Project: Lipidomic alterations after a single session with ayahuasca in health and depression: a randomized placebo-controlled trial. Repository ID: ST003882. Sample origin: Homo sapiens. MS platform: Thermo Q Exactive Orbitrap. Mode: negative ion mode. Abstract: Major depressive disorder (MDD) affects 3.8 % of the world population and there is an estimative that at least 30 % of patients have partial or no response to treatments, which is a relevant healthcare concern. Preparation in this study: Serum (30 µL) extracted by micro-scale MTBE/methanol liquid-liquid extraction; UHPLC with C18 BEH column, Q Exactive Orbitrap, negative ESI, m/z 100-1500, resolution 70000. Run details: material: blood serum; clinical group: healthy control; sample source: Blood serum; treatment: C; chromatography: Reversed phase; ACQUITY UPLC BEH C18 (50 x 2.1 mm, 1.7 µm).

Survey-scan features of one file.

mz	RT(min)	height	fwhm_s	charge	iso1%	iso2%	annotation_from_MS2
365.2463	5.22	1.4e6	6	1	23	33
695.3122	5.23	8.0e6	5	1	35	9
546.2593	5.27	6.7e5	50	-	-	-
389.3092	5.35	1.7e6	61	1	28	-
380.0327	5.41	5.7e5	11	1	19	-
353.0140	5.42	8.3e5	9	-	-	-
297.1529	5.43	5.6e5	8	1	27	-
317.0370	5.44	1.3e6	7	1	25	24
389.2911	5.45	3.9e8	6	1	23	3
365.2464	5.45	3.2e7	6	1	21	31
375.2754	5.45	9.3e6	6	1	21	3
124.9914	5.45	1.9e6	9	-	-	-
325.1844	5.45	1.5e6	9	1	19	8	C18H29O3S-
377.0582	5.45	9.5e5	5	1	19	-
389.4947	5.45	7.9e5	4	1	22	-
389.0805	5.45	6.4e5	4	1	29	-
451.2918	5.47	2.6e6	8	1	25	9
537.3469	5.47	9.8e5	7	1	36	10
441.2630	5.48	8.8e6	9	1	30	39
112.9857	5.49	9.9e5	74	-	-	-
519.2791	5.51	7.7e5	7	1	29	-
578.3465	5.60	3.7e6	8	1	28	6
313.9310	5.77	1.4e6	114	-	-	-
288.9091	5.83	6.7e5	119	-	-	-
379.2521	5.84	2.7e6	7	1	20	-
119.9470	5.84	9.1e5	116	-	-	-
283.2643	5.86	7.6e7	7	1	19	2
146.9659	5.86	1.7e7	114	-	-	-
365.2672	5.86	2.4e6	7	1	23	3
309.2799	6.13	7.5e5	7	1	26	-
480.3095	6.13	5.6e5	7	1	29	-
235.9536	6.31	8.8e5	116	-	-	-
403.3064	6.33	8.4e5	7	1	27	-
554.3463	6.36	2.3e6	10	1	31	6
143.1077	6.42	1.4e6	222	-	-	-	C8H15O2-
169.9288	6.48	9.1e5	113	-	-	-
210.9317	6.48	5.7e5	161	-	-	-
167.9317	6.58	3.0e6	112	-	-	-
143.1077	6.79	1.4e6	16	-	-	-	C8H15O2-
143.1077	6.89	1.3e6	3	-	-	-	C8H15O2-
